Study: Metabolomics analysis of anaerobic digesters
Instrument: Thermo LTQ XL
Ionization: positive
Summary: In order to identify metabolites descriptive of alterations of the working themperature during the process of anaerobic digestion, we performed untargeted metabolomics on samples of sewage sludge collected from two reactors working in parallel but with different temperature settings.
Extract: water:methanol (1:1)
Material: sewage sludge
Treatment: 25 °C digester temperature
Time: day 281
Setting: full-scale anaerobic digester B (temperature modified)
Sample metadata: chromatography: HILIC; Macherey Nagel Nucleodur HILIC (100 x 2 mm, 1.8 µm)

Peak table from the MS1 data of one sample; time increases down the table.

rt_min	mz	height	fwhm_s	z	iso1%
6.67	256.300	1.2e4	12	-	-
6.67	164.106	1.1e4	22	-	-
6.67	199.180	1.1e4	15	-	-
6.67	506.316	1.1e4	10	-	-
6.67	105.042	9.2e3	8	-	-
6.68	468.388	1.1e4	8	-	-
6.70	313.154	3.5e4	13	-	-
6.70	112.895	1.6e4	22	-	-
6.70	112.050	1.4e4	26	-	-
6.71	320.294	3.9e4	17	-	-
6.71	325.227	2.7e4	10	-	-
6.71	96.921	1.3e4	4	-	-
6.71	371.265	1.2e4	10	-	-
6.73	564.358	5.4e4	17	1	30
6.73	328.321	2.5e4	28	-	-
6.73	585.287	2.5e4	19	-	-
6.73	176.139	2.0e4	21	-	-
6.73	536.327	1.6e4	26	-	-
6.73	278.211	1.4e4	15	-	-
6.76	214.253	2.5e5	8	1	10
6.76	81.988	1.3e4	7	-	-
6.76	262.201	1.2e4	29	-	-
6.76	331.340	9.8e3	12	-	-
6.76	142.086	9.7e3	17	-	-
6.76	326.230	9.5e3	7	-	-
6.77	228.268	7.5e4	8	1	13
6.77	356.352	2.8e4	21	1	21
6.77	358.368	2.5e4	31	-	-
6.79	218.211	6.0e4	14	1	14
6.79	287.116	4.7e4	34	-	-
6.79	165.109	3.6e4	12	-	-
6.80	330.336	3.8e4	22	-	-
6.80	264.196	1.6e4	14	-	-
6.82	60.044	3.8e5	6	-	-
6.82	123.091	2.3e5	32	-	-
6.83	562.342	1.2e4	20	-	-
6.83	81.988	1.2e4	6	-	-
6.86	200.237	4.0e5	9	1	7
6.86	246.206	1.2e5	28	1	12
6.86	372.347	2.3e4	4	-	-
6.88	165.113	6.5e4	41	-	-
6.88	482.405	2.0e4	25	-	-
6.88	164.114	1.4e4	9	-	-
6.88	191.129	1.0e4	22	-	-
6.91	165.109	4.2e4	6	-	-
6.91	260.258	3.4e4	6	-	-
6.91	164.113	2.1e4	29	-	-
6.91	207.159	1.1e4	12	-	-
6.92	580.353	1.5e4	13	-	-
6.92	120.966	1.2e4	17	-	-
6.94	186.221	1.4e5	8	1	11
6.97	165.109	4.3e4	4	-	-
6.98	60.044	3.3e5	4	-	-
6.98	456.317	1.0e4	11	-	-
7.00	629.313	2.4e4	10	-	-
7.00	316.196	1.7e4	18	-	-
7.00	230.259	1.4e4	7	-	-
7.01	608.384	6.8e4	12	1	36
7.01	112.895	1.8e4	18	-	-
7.01	256.263	1.4e4	19	-	-
7.01	230.257	1.2e4	6	-	-
7.01	403.229	1.0e4	15	-	-
7.03	243.287	1.3e4	19	-	-
7.04	60.044	4.1e5	20	-	-
7.04	79.989	3.4e5	24	-	-
7.04	152.056	1.5e4	12	-	-
7.06	130.159	2.1e5	20	1	7
7.06	334.295	9.0e4	10	1	23
7.06	302.269	3.7e4	10	-	-
7.06	546.399	2.4e4	32	1	42
7.07	337.126	1.7e4	20	-	-
7.07	321.152	1.6e4	29	-	-
7.09	325.191	1.2e4	8	-	-
7.10	118.086	1.2e4	8	-	-
7.10	606.368	1.2e4	19	-	-
7.12	146.093	1.3e4	27	-	-
7.12	299.189	1.3e4	20	-	-
7.12	352.165	1.3e4	6	-	-
7.12	303.308	1.2e4	18	-	-
7.13	288.253	1.7e5	20	-	-
7.13	268.097	2.0e4	8	-	-
7.13	435.250	1.2e4	10	-	-
7.15	202.216	1.3e4	9	-	-
7.16	376.226	1.9e4	6	-	-
7.16	81.987	1.4e4	29	-	-
7.18	319.115	6.8e4	26	-	-
7.18	297.126	2.6e4	18	-	-
7.18	289.256	2.4e4	20	-	-
7.18	274.237	1.9e4	17	-	-
7.19	590.425	1.6e4	25	-	-
7.19	359.222	1.4e4	22	-	-
7.19	207.159	1.0e4	19	-	-
7.21	79.989	3.1e5	20	-	-
7.21	298.186	6.8e4	25	-	-
7.21	345.188	1.9e4	19	-	-
7.21	624.379	1.7e4	25	-	-
7.21	303.141	1.4e4	24	-	-
7.22	287.116	7.8e4	22	-	-
7.22	346.331	2.5e4	12	-	-
7.24	359.240	1.7e4	12	-	-
7.25	652.411	4.0e4	17	1	46
7.25	392.222	1.1e4	11	-	-
7.25	286.120	1.1e4	5	-	-
7.26	124.095	1.5e4	15	-	-
7.26	701.467	1.5e4	12	-	-
7.26	214.216	9.2e3	5	-	-
7.28	279.170	2.1e5	23	1	14
7.28	287.116	7.1e4	4	-	-
7.28	329.149	3.0e4	12	-	-
7.28	96.921	1.5e4	9	-	-
7.29	673.340	1.8e4	17	-	-
7.29	192.141	1.7e4	27	-	-
7.29	287.146	1.6e4	22	-	-
7.29	378.321	1.4e4	15	-	-
7.31	120.966	1.9e4	45	-	-
7.31	390.357	1.6e4	8	-	-
7.31	391.283	1.0e4	12	-	-
7.32	228.232	2.5e4	17	-	-
7.32	526.430	1.3e4	26	-	-
7.32	83.060	1.1e4	5	-	-
7.32	398.002	9.7e3	21	-	-
7.34	112.895	1.5e4	32	-	-
7.34	362.211	9.6e3	6	-	-
7.35	340.259	1.5e5	11	2	44
7.35	701.518	2.0e4	8	-	-
7.35	279.158	2.0e4	11	-	-
7.35	260.222	1.0e4	20	-	-
7.35	286.107	9.7e3	13	-	-
7.35	507.328	9.3e3	6	-	-
7.37	739.571	1.9e4	17	-	-
7.37	457.337	1.4e4	13	-	-
7.38	265.154	7.9e4	14	-	-
7.38	698.484	2.8e4	12	2	73
7.40	719.476	3.3e4	27	-	-
7.40	378.238	2.6e4	29	-	-
7.41	358.270	4.9e4	19	-	-
7.41	360.737	2.1e4	23	-	-
7.41	350.207	1.8e4	11	-	-
7.41	755.432	1.8e4	14	-	-
7.41	590.425	1.4e4	27	-	-
7.43	123.091	2.2e5	16	-	-
7.43	361.229	3.6e4	12	-	-
7.43	258.243	1.5e4	7	-	-
7.43	720.467	1.2e4	12	-	-
7.43	326.066	9.7e3	11	-	-
7.44	136.940	1.8e4	45	-	-
7.44	266.158	1.4e4	15	-	-
7.44	364.091	9.1e3	6	-	-
7.46	360.236	1.1e5	28	-	-
7.46	753.435	3.6e4	36	-	-
7.46	164.106	2.8e4	11	-	-
7.46	399.358	1.5e4	15	-	-
7.46	478.410	1.4e4	5	-	-
7.46	650.395	9.1e3	7	-	-
7.47	81.987	1.5e4	20	-	-
7.49	737.565	1.4e5	42	-	-
7.49	198.185	3.8e4	143	-	-
7.49	696.437	2.7e4	13	-	-
7.49	361.730	1.5e4	27	-	-
7.49	380.218	1.4e4	46	-	-
7.49	260.221	1.3e4	15	-	-
7.50	247.209	2.1e4	22	-	-
7.50	114.091	2.1e4	47	-	-
7.50	717.367	1.3e4	17	-	-
7.52	242.211	1.5e4	16	-	-
7.53	738.568	6.1e4	47	-	-
7.53	754.439	1.6e4	32	-	-
7.53	306.264	1.3e4	68	-	-
7.53	567.328	1.3e4	33	-	-
7.53	370.295	1.3e4	46	-	-
7.55	123.091	4.5e5	7	-	-
7.55	522.435	1.7e4	9	-	-
7.55	289.096	1.5e4	10	-	-
7.55	331.172	1.1e4	11	-	-
7.55	281.116	1.0e4	14	-	-
7.55	69.044	1.0e4	27	-	-
7.55	199.180	1.0e4	11	-	-
7.55	359.221	9.9e3	6	-	-
7.56	60.044	3.7e5	4	-	-
7.56	64.015	2.1e5	31	-	-
7.56	165.109	6.3e4	14	-	-
7.56	262.201	1.4e4	21	-	-
7.56	507.327	8.9e3	7	-	-
7.57	378.322	1.6e4	9	-	-
7.57	443.322	1.4e4	18	-	-
7.59	326.066	1.0e4	11	-	-
7.60	60.044	4.1e5	4	-	-
7.60	122.096	2.3e5	8	1	5
7.60	155.154	2.9e4	15	-	-
7.60	546.399	2.3e4	47	-	-
7.60	358.367	1.2e4	28	-	-
7.60	174.091	1.1e4	8	-	-
7.60	391.284	9.6e3	16	-	-
7.60	111.066	9.4e3	10	-	-
7.62	246.206	1.4e5	40	-	-
7.62	164.107	2.6e4	7	-	-
7.62	380.254	2.2e4	10	-	-
7.62	81.988	2.0e4	4	-	-
7.62	105.069	1.9e4	8	-	-
7.62	178.133	1.3e4	11	-	-
7.62	668.406	1.1e4	20	-	-
7.62	394.233	1.1e4	5	-	-
7.62	398.002	1.0e4	22	-	-
7.63	318.181	3.4e4	20	-	-
7.63	123.099	1.0e4	7	-	-
7.65	287.116	7.8e4	28	1	12
7.65	164.104	1.7e4	14	-	-
7.65	370.735	1.4e4	11	-	-
7.65	379.750	1.2e4	17	-	-
7.65	325.071	1.1e4	20	-	-
7.65	207.159	9.0e3	85	-	-
7.66	79.989	4.1e5	17	-	-
7.66	60.044	3.9e5	6	-	-
7.66	144.080	3.6e4	8	-	-
7.66	740.464	1.8e4	19	-	-
7.66	389.713	1.7e4	22	-	-
7.66	566.460	1.3e4	5	-	-
7.66	526.430	1.2e4	7	-	-
7.68	161.107	6.3e4	10	-	-
7.68	370.179	2.8e4	9	-	-
7.69	366.202	1.4e4	16	-	-
7.69	343.295	1.1e4	13	-	-
7.69	274.237	9.0e3	21	-	-
7.71	120.966	1.5e4	13	-	-
7.72	268.097	2.7e4	4	-	-
7.72	362.211	1.7e4	29	-	-
7.72	232.190	1.3e4	16	-	-
7.72	741.468	9.2e3	13	-	-
7.74	344.254	8.1e4	22	1	18
7.74	164.107	4.2e4	8	-	-
7.74	379.248	3.0e4	13	-	-
7.74	144.982	2.1e4	18	-	-
7.74	285.290	1.8e4	6	-	-
7.74	336.191	1.7e4	18	-	-
7.75	79.989	4.2e5	4	-	-
7.75	192.141	2.2e4	18	-	-
7.75	610.487	1.8e4	4	-	-
7.75	286.106	1.4e4	18	-	-
7.75	463.302	1.2e4	26	-	-
7.75	392.748	1.0e4	6	-	-
7.75	146.980	9.9e3	19	-	-
7.77	761.393	9.2e3	21	-	-
7.78	287.116	7.8e4	4	1	11
7.78	102.074	2.4e4	5	-	-
7.78	384.358	1.5e4	9	-	-
7.80	118.086	5.0e4	13	-	-
7.80	114.091	1.5e4	35	-	-
7.80	329.153	1.2e4	11	-	-
7.80	243.287	9.5e3	37	-	-
7.81	362.305	9.3e3	5	-	-
7.81	326.067	9.1e3	19	-	-
7.83	95.060	1.4e4	20	-	-
7.84	64.015	2.4e5	21	-	-
7.84	346.739	1.6e4	9	2	54
7.84	160.108	1.4e4	9	-	-
7.84	338.752	1.1e4	10	-	-
7.86	265.154	4.9e4	13	1	27
7.86	88.112	1.9e4	10	-	-
7.86	654.515	1.2e4	4	-	-
7.86	124.086	1.0e4	36	-	-
7.87	325.072	1.6e4	9	-	-
7.87	392.748	1.3e4	8	-	-
7.87	334.179	1.3e4	15	-	-
7.89	165.109	1.3e5	23	1	6
7.89	356.352	1.7e4	6	-	-
7.89	304.165	9.1e3	16	-	-
7.90	401.261	5.1e4	13	2	41
7.92	411.726	2.1e4	15	-	-
7.92	423.276	1.6e4	7	-	-
7.92	411.321	9.1e3	25	-	-
7.93	178.122	1.9e4	19	-	-
7.95	287.116	7.8e4	10	-	-
7.95	180.138	4.8e4	8	-	-
7.95	267.170	2.2e4	5	-	-
7.95	164.116	1.4e4	26	-	-
7.95	360.765	1.4e4	6	-	-
7.96	368.752	4.6e4	6	2	40
7.96	358.287	3.1e4	7	2	28
7.96	366.202	2.3e4	38	-	-
7.96	112.896	1.3e4	13	-	-
7.98	60.044	3.4e5	4	-	-
7.98	263.142	9.6e4	15	1	9
7.98	423.777	2.1e4	11	-	-
7.98	286.107	1.7e4	6	-	-
7.98	434.241	1.5e4	11	-	-
7.98	435.251	1.1e4	13	-	-
7.98	245.191	1.1e4	7	-	-
7.98	164.049	9.1e3	71	-	-
7.99	267.134	3.2e4	14	-	-
7.99	164.106	2.8e4	8	-	-
7.99	101.072	1.6e4	13	-	-
7.99	101.073	1.4e4	7	-	-
7.99	288.117	1.2e4	7	-	-
8.01	117.113	2.8e4	16	-	-
8.01	454.346	2.2e4	12	-	-
8.01	429.306	1.9e4	27	-	-
8.01	300.289	1.5e4	14	-	-
8.02	60.044	3.1e5	4	-	-
8.02	380.300	4.6e4	8	1	12
8.02	433.739	2.3e4	13	-	-
8.02	391.267	2.0e4	8	-	-
8.02	406.202	1.5e4	24	-	-
8.02	464.334	1.3e4	5	-	-
8.02	86.096	1.3e4	9	-	-
8.04	453.343	1.1e5	11	2	61
8.04	109.076	1.5e4	17	-	-
8.05	423.275	4.6e4	14	-	-
8.05	483.312	2.2e4	10	2	48
8.05	336.192	1.3e4	5	-	-
8.05	164.140	9.3e3	28	-	-
8.05	213.159	8.9e3	32	-	-
8.07	472.316	6.5e4	11	2	58
8.07	202.180	4.0e4	18	-	-
8.07	475.324	1.4e4	11	-	-
8.07	199.180	1.2e4	25	-	-
8.08	60.044	3.4e5	6	-	-
8.08	165.109	9.8e4	7	-	-
8.08	138.091	4.2e4	6	-	-
8.08	109.076	1.8e4	22	-	-
8.08	121.064	1.3e4	5	-	-
8.08	500.380	1.1e4	11	-	-
8.08	325.072	1.1e4	17	-	-
8.08	382.778	1.0e4	9	-	-
8.08	361.183	9.3e3	19	-	-
8.10	295.165	5.3e4	24	-	-
8.10	402.313	4.9e4	7	2	37
8.10	445.301	2.0e4	21	-	-
8.10	112.895	1.5e4	33	-	-
8.10	212.086	1.1e4	40	-	-
8.10	368.194	9.3e3	13	-	-
8.11	412.778	4.2e4	8	2	53
8.11	309.181	1.5e4	6	-	-
8.11	100.112	1.0e4	10	-	-
8.13	64.015	2.0e5	5	-	-
8.13	334.274	2.5e4	9	-	-
8.13	415.291	1.8e4	16	-	-
8.13	227.175	1.1e4	7	-	-
8.13	100.112	9.2e3	23	-	-
8.14	316.223	6.3e4	12	-	-
8.14	59.059	2.1e4	9	-	-
8.14	81.987	2.0e4	14	-	-
8.14	102.074	1.5e4	9	-	-
8.14	177.102	1.3e4	8	-	-
8.14	296.168	9.4e3	12	-	-
8.16	441.306	2.0e4	15	-	-
8.16	101.072	1.4e4	17	-	-
8.16	286.122	1.2e4	13	-	-
8.16	111.091	9.1e3	31	-	-
8.17	60.044	3.7e5	7	-	-
8.17	330.238	5.9e4	14	1	21
8.17	445.288	4.9e4	8	-	-
8.17	456.255	1.7e4	6	-	-
8.17	281.149	1.7e4	13	-	-
8.17	409.259	1.5e4	14	-	-
8.17	393.212	1.3e4	16	-	-
8.17	286.106	1.3e4	25	-	-
8.17	364.190	1.2e4	4	-	-
8.17	304.165	1.1e4	8	-	-
8.19	434.791	5.0e4	7	2	44
8.19	178.125	1.2e4	25	-	-
8.19	317.226	1.1e4	10	-	-
8.19	427.783	1.0e4	8	-	-
8.19	260.222	9.1e3	8	-	-
8.20	237.123	7.9e4	11	-	-
8.20	114.091	1.4e4	18	-	-
8.22	192.141	3.6e4	29	-	-
8.22	424.326	3.6e4	10	2	52
8.22	455.752	2.7e4	13	-	-
8.22	419.723	1.2e4	25	-	-
8.23	64.015	2.2e5	6	-	-
8.23	346.233	3.6e4	23	1	29
8.23	431.272	2.0e4	18	2	47
8.23	445.790	2.0e4	15	-	-
8.23	439.332	1.3e4	7	-	-
8.23	449.797	1.2e4	4	-	-
8.23	702.499	1.0e4	17	-	-
8.23	192.138	9.0e3	8	-	-
8.25	446.340	3.9e4	10	2	40
8.25	456.804	3.2e4	11	2	54
8.25	178.125	1.4e4	4	-	-
8.25	448.818	1.3e4	8	-	-
8.26	166.114	9.8e3	47	-	-
8.28	488.230	1.3e4	13	-	-
8.28	146.099	9.8e3	24	-	-
8.28	328.321	9.3e3	24	-	-
8.28	86.096	9.0e3	7	-	-
8.31	477.768	1.8e4	11	-	-
8.31	468.853	1.6e4	13	-	-
8.31	471.809	1.3e4	6	-	-
8.31	325.073	1.3e4	18	-	-
8.31	124.086	1.0e4	16	-	-
8.31	376.223	9.8e3	15	-	-
8.31	458.296	9.2e3	20	-	-
8.31	524.306	8.9e3	6	-	-
8.32	64.015	2.2e5	7	-	-
8.32	467.300	3.4e4	13	2	59
8.32	350.207	1.8e4	22	-	-
8.32	286.107	1.7e4	19	-	-
8.32	477.764	1.7e4	11	-	-
8.32	81.044	1.0e4	17	-	-
